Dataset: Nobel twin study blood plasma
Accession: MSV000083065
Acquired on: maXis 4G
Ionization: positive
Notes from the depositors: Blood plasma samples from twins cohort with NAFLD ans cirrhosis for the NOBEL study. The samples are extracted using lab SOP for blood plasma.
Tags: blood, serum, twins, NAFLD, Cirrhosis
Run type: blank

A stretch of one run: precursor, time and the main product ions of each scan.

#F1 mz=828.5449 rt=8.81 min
828.550:130 806.479:44 805.542:45 645.473:79 526.331:119 501.361:41 478.331:58 351.172:56 235.038:55 226.068:42 214.949:48 184.074:999 146.982:62 124.998:144

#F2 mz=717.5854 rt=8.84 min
717.582:273 608.728:58 575.504:46 561.966:79 556.299:67 549.356:51 534.294:45 531.289:48 509.728:87 480.348:46 419.242:54 415.183:63 361.205:46 302.115:66 271.119:42 265.270:45 264.256:54 184.074:999 181.077:67 125.003:116 93.068:49 86.098:103

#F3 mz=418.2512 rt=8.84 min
367.286:220 363.162:223 362.168:468 361.169:893 359.169:390 327.148:181 249.048:259 243.048:220 239.236:213 231.026:386 225.046:213 223.027:188 219.067:209 215.037:333 205.019:181 198.010:241 193.049:195 185.006:244 184.073:999 183.042:248 181.021:372 180.981:220 174.984:184 163.016:450 159.010:205 157.013:234 152.999:407 95.090:213

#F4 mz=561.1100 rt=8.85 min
561.108:999 559.446:48 530.204:88 504.341:138 501.231:97 484.273:71 481.295:59 478.333:235 425.139:55 411.824:78 411.260:81 393.158:121 379.914:59 361.202:83 354.009:69 353.208:50 347.879:86 344.980:128 344.201:50 343.189:95 307.107:57 277.954:48 274.773:88 268.098:93 225.070:88 199.850:90 184.069:76 93.071:100

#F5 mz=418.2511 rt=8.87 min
363.162:149 362.164:237 361.167:693 360.163:180 358.171:471 314.030:165 263.055:214 253.072:152 249.044:165 240.105:144 237.045:149 229.038:229 225.039:255 207.066:165 199.026:190 187.007:147 184.073:999 181.026:314 170.995:330 167.035:155 167.005:149 163.989:180 163.016:407 153.020:162 149.012:142 140.987:368 125.000:561 86.096:404

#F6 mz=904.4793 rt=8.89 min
904.473:999 902.490:109 892.249:193 891.590:106 890.322:218 874.515:131 856.498:117 851.004:106 804.568:145 551.328:167 534.304:112 507.264:123 420.249:128 402.774:106 361.173:206 316.127:106 306.985:167 305.983:449 281.999:112 239.953:112 184.073:712 181.025:215 168.975:137 159.078:134 151.007:140 124.993:120 104.105:195 86.099:109

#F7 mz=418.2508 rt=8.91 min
363.156:111 362.175:253 361.165:505 359.168:471 358.168:153 267.074:132 265.077:177 237.038:119 229.036:219 225.024:296 223.029:168 211.032:158 207.072:111 207.021:149 203.020:143 193.014:130 184.074:999 183.035:149 181.026:151 174.988:111 173.994:141 166.991:143 163.019:226 157.012:138 153.989:160 140.997:138 124.996:324 86.096:232

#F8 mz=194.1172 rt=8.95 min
194.120:999 177.043:150 154.965:319 153.076:202 149.090:113 148.062:164 135.044:239 102.949:319

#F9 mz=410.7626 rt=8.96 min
410.762:179 362.207:185 361.204:338 347.188:46 344.199:304 343.194:999 331.219:48 313.205:73 227.038:41 184.069:69 163.016:85 124.999:60 86.097:60

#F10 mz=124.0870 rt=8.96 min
124.087:999 83.058:57

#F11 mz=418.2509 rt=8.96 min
362.168:222 361.168:581 359.170:501 358.170:562 241.020:131 235.078:153 229.036:233 229.013:127 225.039:330 215.021:123 209.016:190 205.047:125 203.010:142 192.009:134 189.020:179 185.012:196 184.073:999 183.003:151 181.024:136 179.017:140 177.023:213 174.987:144 170.994:136 163.015:420 140.984:248 125.000:314 109.105:125 86.097:702

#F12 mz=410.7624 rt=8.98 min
410.762:262 397.262:44 371.265:48 362.210:110 361.203:639 357.197:58 354.227:41 345.196:57 344.196:336 344.155:54 343.195:999 343.124:43 338.951:40 313.201:43 205.089:40 187.003:40 184.070:132 183.036:74 181.025:40 165.019:55 163.016:137 162.945:47 86.096:149 83.042:42

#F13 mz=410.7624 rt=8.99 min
410.762:277 362.206:97 361.202:343 344.197:322 343.193:999 331.211:70 313.207:60 184.072:89 163.014:73 125.003:84 86.097:87

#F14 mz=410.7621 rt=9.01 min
410.762:241 372.262:47 362.203:105 361.206:600 361.171:66 347.181:46 345.188:52 344.199:262 343.197:999 337.211:56 331.219:50 231.071:43 211.061:68 207.060:43 184.074:98 163.017:113 125.001:172 98.985:45 86.097:134

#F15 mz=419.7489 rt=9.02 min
408.774:175 363.163:330 362.176:265 361.165:999 359.166:213 358.170:354 339.217:191 283.059:189 255.064:205 252.039:158 241.036:198 240.106:151 237.043:342 236.039:182 229.039:189 225.023:153 198.998:241 193.053:148 185.014:275 184.073:607 181.037:198 179.005:148 174.988:291 164.018:186 163.015:643 156.966:148 124.999:428 86.097:667

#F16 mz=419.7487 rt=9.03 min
417.224:200 363.164:426 362.165:432 361.167:604 359.168:318 358.165:530 343.202:280 281.086:210 267.068:188 265.071:401 263.056:216 241.032:191 235.025:244 231.036:234 229.037:188 223.026:222 203.039:200 191.002:194 189.002:188 185.008:237 184.074:999 181.018:250 171.011:287 169.019:213 166.990:191 154.996:373 124.999:247 86.097:672

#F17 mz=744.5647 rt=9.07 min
744.568:169 742.573:54 185.079:52 184.074:999 125.000:71

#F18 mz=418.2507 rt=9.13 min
362.182:170 361.169:693 359.159:212 358.170:320 307.106:163 249.040:177 240.094:177 227.039:177 225.048:146 223.027:561 213.016:151 211.024:184 207.071:148 191.009:224 189.006:271 188.967:170 184.073:999 179.005:155 176.994:158 167.002:328 163.013:603 157.018:266 152.982:155 140.984:285 139.006:179 137.000:167 125.002:448 86.096:434

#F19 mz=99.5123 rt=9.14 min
98.004:195 97.009:999 96.009:190 88.998:145 88.004:300 79.993:215 78.998:185 76.932:100

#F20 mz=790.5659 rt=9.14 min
787.604:73 786.592:84 783.577:48 782.569:106 185.076:57 184.074:999 125.001:46

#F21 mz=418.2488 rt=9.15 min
363.163:160 362.169:288 361.167:635 359.167:225 358.176:229 351.672:122 265.074:205 241.035:195 229.032:199 223.020:191 211.028:134 207.064:120 207.045:144 203.029:124 193.022:116 190.995:120 185.011:211 184.073:999 181.014:167 171.000:211 166.065:156 163.012:183 142.982:122 137.000:134 131.000:144 125.000:367 122.973:118 86.098:542

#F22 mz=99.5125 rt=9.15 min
98.006:124 97.009:999 92.983:124 90.001:161 89.001:169 88.023:110 88.005:830 83.998:124 79.997:104 78.999:265

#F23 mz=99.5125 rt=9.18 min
97.011:999 96.952:123 96.928:210 88.003:435

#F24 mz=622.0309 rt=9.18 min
622.031:999 619.157:29 598.774:35 584.804:28 557.525:39 541.004:30 540.016:49 485.109:68 479.348:32 467.758:28 423.360:30 361.897:31 358.979:28 353.222:34 334.920:28 331.957:70 309.944:32 303.149:32 273.917:34 254.932:80 211.102:39 191.049:28 185.949:30 184.072:102 155.017:31 152.145:33 123.042:36 104.106:34

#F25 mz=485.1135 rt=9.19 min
485.114:999 462.094:9 420.016:11 398.828:10 373.092:18 345.000:9 301.060:26 299.078:33 297.067:10 284.049:8 283.046:9 268.011:10 266.021:9 257.166:8 227.038:27 226.069:13 226.035:11 225.062:31 225.041:24 224.063:33 223.067:32 210.032:8 207.031:19 167.988:11 167.053:10 165.126:9 157.005:9 91.056:13

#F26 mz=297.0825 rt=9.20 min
297.087:353 295.151:272 284.057:264 284.033:279 283.797:206 283.028:543 282.099:338 281.053:999 277.020:250 266.997:757 265.017:661 256.259:309 255.899:287 249.988:220 247.004:213 228.882:184 225.045:646 210.011:353 209.046:206 209.014:367 207.033:448 203.087:301 191.920:220 185.013:397 143.103:184 137.133:228 137.063:206 117.955:330

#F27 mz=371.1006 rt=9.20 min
371.105:361 357.059:109 356.067:270 355.303:79 355.067:999 340.918:88 332.293:135 331.301:197 306.143:94 301.060:76 287.006:85 286.015:144 285.009:223 281.084:97 281.057:118 271.156:123 269.979:79 269.154:132 268.976:344 268.951:123 267.000:370 222.025:94 210.992:94 117.074:106 115.078:123 96.957:132 88.055:115 83.023:94

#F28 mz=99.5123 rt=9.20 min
98.010:332 97.010:730 96.007:122 89.003:177 88.005:999

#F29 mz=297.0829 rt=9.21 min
297.087:131 294.358:95 284.046:128 283.029:835 282.051:445 281.051:999 268.998:223 268.000:236 266.994:314 265.014:249 252.037:167 248.995:226 235.885:85 233.890:98 229.860:95 228.026:373 227.030:229 223.026:85 207.032:108 205.007:108 204.145:128 192.911:88 191.000:197 171.950:92 139.987:134 115.961:121 101.082:115 99.080:121

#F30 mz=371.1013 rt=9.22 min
371.103:411 369.361:98 360.085:58 357.087:56 356.071:347 355.072:999 307.828:59 304.015:70 301.073:58 299.066:155 285.007:206 282.044:87 281.066:85 270.956:59 269.975:145 268.976:110 266.996:303 265.025:78 254.967:70 250.971:84 248.985:178 236.113:65 232.859:73 209.013:66 190.997:56 167.056:91 124.085:122 91.055:56

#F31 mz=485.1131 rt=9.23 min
485.113:999 373.099:10 357.073:8 301.066:10 300.067:14 299.074:25 298.083:12 297.080:7 283.051:14 282.054:6 261.033:5 227.038:5 226.062:13 225.042:14 224.068:10 223.065:18 209.034:9 208.036:6

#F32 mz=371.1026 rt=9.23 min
371.100:273 358.096:50 357.071:105 356.071:143 355.071:999 316.014:78 305.026:69 299.069:69 286.019:102 285.008:264 281.047:116 278.974:56 268.979:112 267.000:115 265.024:72 255.985:52 252.142:68 251.123:57 250.968:68 239.224:84 229.078:65 215.073:59 191.176:60 161.136:80 147.062:52 124.093:57 95.007:52 91.059:118

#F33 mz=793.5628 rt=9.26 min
782.568:107 621.485:52 185.078:56 184.073:999 146.983:76 125.000:66

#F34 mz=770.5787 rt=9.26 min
770.572:183 768.589:79 767.577:94 627.540:47 185.076:48 184.074:999 125.000:103

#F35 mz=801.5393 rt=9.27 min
745.475:47 622.489:140 621.484:217 599.507:73 526.334:43 185.079:46 184.073:999 146.982:243 124.999:121 86.097:85

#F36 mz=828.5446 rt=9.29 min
828.551:221 825.547:48 825.500:48 783.586:45 782.569:58 771.490:72 769.483:42 648.520:50 647.503:76 527.333:76 313.289:42 283.999:41 185.075:57 184.073:999 147.120:47 124.996:48 117.071:41 87.099:40 86.097:69

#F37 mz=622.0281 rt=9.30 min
622.028:999 620.518:38 588.381:41 558.020:38 540.004:120 533.272:40 529.090:37 476.004:52 412.755:46 410.752:38 393.969:120 391.697:40 349.964:47 331.956:72 292.931:38 274.935:50 270.983:35 270.938:36 254.924:35 252.930:37 248.916:39 246.916:47 245.939:66 227.924:81 185.951:115 184.169:47 164.960:43 121.030:45

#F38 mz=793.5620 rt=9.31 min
790.575:73 783.565:63 782.574:107 621.480:63 185.076:54 184.073:999 146.980:50 124.998:125

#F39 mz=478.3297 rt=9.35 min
478.330:999 467.841:135 460.218:155 456.286:151 451.217:131 449.741:190 443.690:147 437.226:111 424.772:139 419.223:210 410.755:222 405.886:151 386.709:143 377.303:135 361.172:127 344.675:246 343.190:262 299.060:194 298.078:127 293.062:131 282.945:174 243.030:143 230.139:139 225.975:107 211.010:115 199.008:198 163.015:281 139.074:139

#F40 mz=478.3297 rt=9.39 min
478.333:999 476.793:141 476.234:94 474.948:105 461.915:80 449.295:83 444.350:90 434.310:152 429.302:112 425.683:112 419.260:112 411.855:134 410.758:156 407.112:145 389.198:141 383.181:90 371.109:101 363.172:134 349.108:80 343.196:232 340.109:141 334.031:87 276.992:90 248.929:101 237.075:87 184.066:109 181.025:199 86.098:105

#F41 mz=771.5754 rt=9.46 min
771.582:112 768.595:76 627.533:47 185.075:45 184.074:999 124.999:94

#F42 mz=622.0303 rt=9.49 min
622.032:999 599.505:75 574.180:42 539.999:327 478.341:85 477.989:43 475.993:46 455.992:47 400.980:42 393.965:46 373.976:65 364.948:62 349.973:70 290.929:77 289.946:47 289.004:46 286.955:47 276.908:43 269.942:57 264.252:59 263.944:43 263.002:42 248.913:41 245.996:41 245.930:41 205.896:44 185.953:52 177.091:49

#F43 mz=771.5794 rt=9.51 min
771.576:104 768.583:66 628.541:42 185.076:94 184.074:999 124.999:92

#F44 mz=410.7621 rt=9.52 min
410.760:266 408.770:58 381.138:52 371.262:57 362.214:82 361.206:433 358.199:68 347.188:61 344.202:354 343.195:999 343.133:50 339.222:65 336.719:50 334.225:57 313.213:62 264.272:61 261.126:46 224.097:51 223.998:45 209.045:55 189.059:48 185.008:70 184.068:143 183.044:56 163.015:95 156.989:87 125.001:108 86.094:177

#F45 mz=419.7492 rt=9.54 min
419.745:219 363.163:191 362.179:149 361.166:287 359.169:237 358.170:571 229.036:252 223.033:142 220.020:174 213.033:116 211.022:163 203.011:180 192.038:137 191.008:163 189.006:189 185.010:287 184.073:999 182.995:179 181.024:161 178.996:186 170.989:140 169.016:193 167.012:179 163.017:419 154.999:172 140.984:121 125.001:147 86.096:479

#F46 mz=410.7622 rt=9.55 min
410.763:184 408.764:43 362.208:189 361.206:346 344.201:170 343.194:999 340.154:45 339.142:53 269.147:45 198.998:48 184.072:54 163.016:156 136.933:43 125.001:105 86.096:269

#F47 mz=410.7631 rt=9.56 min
410.763:323 409.210:61 396.764:50 381.687:50 363.216:46 362.216:136 361.207:431 361.172:79 345.202:90 344.200:187 343.193:999 339.180:47 324.099:55 313.208:51 285.029:49 273.100:40 239.236:46 203.019:81 199.029:57 185.034:42 184.072:203 163.012:102 150.990:40 143.004:42 137.986:41 124.996:102 86.096:176 81.068:42

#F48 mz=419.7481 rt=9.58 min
363.164:449 362.171:270 361.171:460 358.163:379 229.036:162 224.064:151 211.026:275 209.010:149 203.016:172 201.001:151 191.034:145 191.002:190 189.007:222 185.009:202 184.074:999 181.025:432 177.024:145 174.988:226 167.032:147 167.001:179 166.064:153 163.015:456 157.016:181 156.996:153 154.994:198 140.986:153 125.001:386 86.096:390

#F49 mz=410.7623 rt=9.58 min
410.764:208 409.130:57 403.307:45 362.213:84 361.206:460 360.183:53 347.189:56 344.206:177 344.178:90 343.197:999 343.144:44 339.236:49 336.091:45 329.798:45 274.005:44 258.254:42 237.019:46 232.077:44 229.065:52 227.111:48 185.060:45 184.072:97 165.068:42 163.013:69 151.008:74 125.000:176 87.098:77 86.096:86

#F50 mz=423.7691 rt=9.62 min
423.773:689 421.239:278 395.753:194 369.220:347 363.165:305 361.210:879 343.195:999 327.211:472 292.126:213 267.083:282 239.037:231 232.031:291 225.012:240 217.043:236 195.078:236 191.997:250 184.074:796 181.007:231 167.043:199 163.014:227 154.002:204 124.998:555 115.967:217 97.067:236 95.015:194 87.101:208 86.096:574 85.100:208

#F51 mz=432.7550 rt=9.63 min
426.303:187 367.195:171 363.170:200 361.173:312 359.149:175 358.168:370 329.660:204 306.947:171 247.082:196 229.052:304 215.045:208 211.026:171 206.017:196 203.011:250 189.009:275 187.011:341 185.010:246 184.074:999 176.979:200 173.010:187 169.012:254 167.004:200 163.987:212 163.013:300 159.011:241 150.987:254 124.998:679 86.097:437
